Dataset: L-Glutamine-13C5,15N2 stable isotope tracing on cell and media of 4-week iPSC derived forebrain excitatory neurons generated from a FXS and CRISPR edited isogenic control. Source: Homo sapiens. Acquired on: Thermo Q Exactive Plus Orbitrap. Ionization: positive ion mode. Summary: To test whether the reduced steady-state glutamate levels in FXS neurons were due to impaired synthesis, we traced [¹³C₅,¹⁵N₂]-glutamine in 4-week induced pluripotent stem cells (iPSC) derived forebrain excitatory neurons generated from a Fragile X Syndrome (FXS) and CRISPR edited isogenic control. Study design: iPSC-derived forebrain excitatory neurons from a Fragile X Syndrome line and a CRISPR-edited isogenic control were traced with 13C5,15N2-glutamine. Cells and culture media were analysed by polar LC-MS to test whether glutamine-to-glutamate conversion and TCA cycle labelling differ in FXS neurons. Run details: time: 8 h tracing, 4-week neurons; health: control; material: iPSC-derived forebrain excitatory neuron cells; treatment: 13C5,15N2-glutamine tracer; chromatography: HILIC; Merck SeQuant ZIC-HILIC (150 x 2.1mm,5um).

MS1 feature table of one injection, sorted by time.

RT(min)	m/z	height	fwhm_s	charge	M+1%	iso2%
2.76	110.097	6.7e4	30	-	-	-
2.76	96.064	5.1e4	13	-	-	-
2.76	104.037	4.3e4	20	-	-	-
2.79	107.061	6.0e5	75	-	-	-
2.79	250.051	5.2e5	32	-	-	-
2.79	140.082	3.9e5	64	-	-	-
2.79	358.091	3.2e5	41	1	16	-
2.79	149.082	1.7e5	70	-	-	-
2.79	226.107	1.7e5	43	-	-	-
2.79	416.373	1.7e5	140	-	-	-
2.79	154.098	1.6e5	64	-	-	-
2.79	157.134	1.6e5	110	-	-	-
2.79	213.123	1.4e5	68	-	-	-
2.79	148.087	1.3e5	64	-	-	-
2.79	179.093	1.2e5	64	-	-	-
2.79	129.066	1.1e5	149	-	-	-
2.79	131.082	1.0e5	62	-	-	-
2.79	150.077	8.8e4	58	-	-	-
2.79	209.103	8.4e4	30	-	-	-
2.79	162.113	7.0e4	20	-	-	-
2.79	153.077	7.0e4	101	-	-	-
2.79	321.087	6.3e4	19	-	-	-
2.79	238.200	5.3e4	13	-	-	-
2.81	86.097	7.2e5	131	-	-	-
2.81	113.071	6.1e5	48	-	-	-
2.81	130.123	3.3e5	62	-	-	-
2.81	242.284	3.1e5	20	1	17	-
2.81	99.092	2.5e5	62	-	-	-
2.81	183.076	2.5e5	16	-	-	-
2.81	141.066	1.8e5	65	-	-	-
2.81	909.258	1.4e5	82	-	-	-
2.81	138.103	1.1e5	52	-	-	-
2.81	191.180	6.5e4	30	-	-	-
2.81	212.033	6.3e4	9	-	-	-
2.81	222.098	4.5e4	7	-	-	-
2.84	151.096	5.0e5	19	-	-	-
2.84	269.149	1.7e5	30	-	-	-
2.84	182.081	1.1e5	17	-	-	-
2.84	135.092	9.5e4	72	-	-	-
2.84	405.200	7.4e4	29	-	-	-
2.84	175.119	6.8e4	22	-	-	-
2.84	103.132	6.0e4	22	-	-	-
2.84	178.098	5.7e4	12	-	-	-
2.84	99.067	5.5e4	36	-	-	-
2.84	155.093	5.1e4	13	-	-	-
2.86	150.055	4.5e5	16	-	-	-
2.86	980.277	1.3e5	100	-	-	-
2.86	168.123	1.2e5	22	-	-	-
2.86	196.097	8.5e4	22	-	-	-
2.86	286.958	7.4e4	58	-	-	-
2.86	126.128	5.9e4	90	-	-	-
2.88	206.139	3.7e5	36	-	-	-
2.88	147.055	2.0e5	16	-	-	-
2.88	133.076	8.0e4	41	-	-	-
2.88	268.104	6.0e4	29	-	-	-
2.91	175.087	1.2e5	22	-	-	-
2.91	133.097	9.5e4	65	-	-	-
2.91	146.118	7.5e4	58	-	-	-
2.91	150.091	4.5e4	15	-	-	-
2.93	296.044	5.4e4	10	-	-	-
2.93	115.070	4.7e4	13	-	-	-
2.93	101.035	4.6e4	12	-	-	-
2.93	159.100	4.3e4	16	-	-	-
2.96	161.071	4.3e5	16	-	-	-
2.96	221.017	5.1e4	9	-	-	-
2.96	118.069	4.6e4	13	-	-	-
2.98	220.010	1.1e5	17	-	-	-
2.98	340.394	4.8e4	13	-	-	-
2.98	212.165	4.4e4	13	-	-	-
3.01	224.115	5.5e5	20	1	13	-
3.01	101.108	1.2e5	77	-	-	-
3.01	154.072	8.8e4	20	-	-	-
3.01	398.232	8.0e4	55	-	-	-
3.01	183.113	7.7e4	26	-	-	-
3.01	163.112	6.0e4	29	-	-	-
3.01	182.112	5.6e4	13	-	-	-
3.03	102.128	8.1e5	97	-	-	-
3.03	981.278	1.3e5	81	-	-	-
3.03	265.129	8.0e4	29	-	-	-
3.03	447.119	5.1e4	10	-	-	-
3.05	234.134	4.2e5	33	-	-	-
3.05	983.274	7.6e4	43	-	-	-
3.08	157.170	7.5e5	32	1	11	-
3.08	181.108	6.0e5	22	-	-	-
3.08	216.123	3.6e5	38	-	-	-
3.08	246.134	1.9e5	35	-	-	-
3.08	280.095	8.2e4	19	-	-	-
3.08	189.066	6.4e4	23	-	-	-
3.08	338.124	5.4e4	9	-	-	-
3.08	218.103	5.3e4	16	-	-	-
3.08	268.177	5.1e4	19	-	-	-
3.08	258.170	5.1e4	10	-	-	-
3.10	908.259	2.2e5	83	-	-	-
3.10	228.123	8.8e4	78	-	-	-
3.10	910.255	8.8e4	59	-	-	-
3.10	103.087	8.0e4	81	-	-	-
3.10	358.234	6.2e4	13	-	-	-
3.10	440.053	6.1e4	13	-	-	-
3.10	156.150	5.9e4	107	-	-	-
3.10	199.054	5.8e4	25	-	-	-
3.13	124.052	7.0e5	6	-	-	-
3.13	425.138	4.8e5	25	-	-	-
3.13	250.107	7.4e4	30	-	-	-
3.13	135.117	6.7e4	29	-	-	-
3.13	155.107	5.6e4	13	-	-	-
3.15	279.091	5.2e5	22	-	-	-
3.15	428.275	1.8e5	72	1	36	-
3.15	105.045	1.8e5	181	-	-	-
3.15	123.099	1.7e5	14	-	-	-
3.15	182.165	1.7e5	136	-	-	-
3.15	74.072	1.1e5	35	-	-	-
3.15	236.129	1.0e5	27	-	-	-
3.15	326.280	7.9e4	32	-	-	-
3.15	611.160	7.0e4	19	-	-	-
3.15	135.067	6.0e4	30	-	-	-
3.15	415.001	5.3e4	13	-	-	-
3.17	123.060	7.7e5	14	-	-	-
3.17	80.050	7.1e5	16	-	-	-
3.17	96.045	3.2e5	29	-	-	-
3.17	123.049	3.1e5	14	-	-	-
3.17	123.045	2.6e5	13	-	-	-
3.17	399.027	2.2e5	19	-	-	-
3.17	284.197	2.1e5	62	-	-	-
3.17	123.063	2.1e5	12	-	-	-
3.17	120.048	1.6e5	12	-	-	-
3.17	123.067	1.5e5	30	-	-	-
3.17	245.150	7.0e4	38	-	-	-
3.17	663.453	6.9e4	48	-	-	-
3.17	436.342	6.5e4	38	-	-	-
3.20	123.062	3.2e5	13	-	-	-
3.20	237.135	2.1e5	19	-	-	-
3.20	123.011	1.8e5	10	-	-	-
3.20	218.175	1.6e5	25	-	-	-
3.20	112.112	1.2e5	94	-	-	-
3.20	165.102	8.9e4	72	-	-	-
3.20	307.111	6.6e4	22	-	-	-
3.20	236.165	5.7e4	7	-	-	-
3.22	172.097	2.7e5	64	-	-	-
3.22	79.042	1.6e5	19	-	-	-
3.22	426.141	1.2e5	26	-	-	-
3.22	453.343	1.1e5	39	-	-	-
3.22	982.274	1.0e5	120	-	-	-
3.22	176.118	9.6e4	23	-	-	-
3.22	72.045	8.6e4	152	-	-	-
3.22	369.428	8.0e4	48	-	-	-
3.22	110.097	6.8e4	64	-	-	-
3.22	71.061	6.8e4	51	-	-	-
3.22	211.108	6.5e4	30	-	-	-
3.25	138.055	2.3e5	20	-	-	-
3.25	452.185	1.4e5	19	-	-	-
3.25	167.085	1.3e5	7	-	-	-
3.25	217.010	1.3e5	14	-	-	-
3.25	708.511	1.1e5	58	-	-	-
3.25	146.154	8.5e4	33	-	-	-
3.25	343.307	7.3e4	28	-	-	-
3.25	206.067	5.8e4	23	-	-	-
3.25	142.061	4.7e4	20	-	-	-
3.25	225.123	4.6e4	16	-	-	-
3.27	97.040	8.5e5	13	-	-	-
3.27	595.187	5.0e5	20	-	-	-
3.27	119.061	4.3e5	14	-	-	-
3.27	277.118	3.3e5	23	-	-	-
3.27	166.050	2.4e5	16	-	-	-
3.27	158.081	2.0e5	17	-	-	-
3.27	235.119	1.3e5	19	-	-	-
3.27	261.121	1.1e5	17	-	-	-
3.27	315.112	9.6e4	26	-	-	-
3.27	165.085	8.7e4	10	-	-	-
3.27	576.204	8.4e4	14	-	-	-
3.27	184.133	6.0e4	25	-	-	-
3.29	109.076	3.8e5	64	-	-	-
3.29	114.111	2.1e5	137	-	-	-
3.29	140.071	1.6e5	14	-	-	-
3.29	205.064	1.5e5	20	-	-	-
3.29	220.108	1.3e5	23	-	-	-
3.29	124.112	1.3e5	20	-	-	-
3.29	186.124	1.1e5	68	-	-	-
3.29	617.168	9.6e4	23	-	-	-
3.29	143.118	8.6e4	74	-	-	-
3.29	152.107	8.2e4	78	-	-	-
3.29	181.097	7.9e4	52	-	-	-
3.29	208.133	7.9e4	93	-	-	-
3.29	207.124	7.7e4	32	-	-	-
3.29	165.114	7.7e4	58	-	-	-
3.29	204.088	7.6e4	57	-	-	-
3.29	398.232	7.6e4	82	-	-	-
3.29	183.113	7.2e4	23	-	-	-
3.29	117.066	7.0e4	68	-	-	-
3.29	316.175	6.9e4	23	-	-	-
3.29	239.106	6.4e4	14	-	-	-
3.29	560.470	6.0e4	68	-	-	-
3.29	639.151	5.9e4	12	-	-	-
3.29	202.144	5.7e4	19	-	-	-
3.29	184.108	5.5e4	88	-	-	-
3.32	102.128	7.3e5	29	1	8	-
3.32	144.066	5.4e5	22	-	-	-
3.32	370.140	4.4e5	35	1	28	-
3.32	139.098	3.3e5	14	-	-	-
3.32	168.090	3.3e5	14	-	-	-
3.32	210.197	2.9e5	171	-	-	-
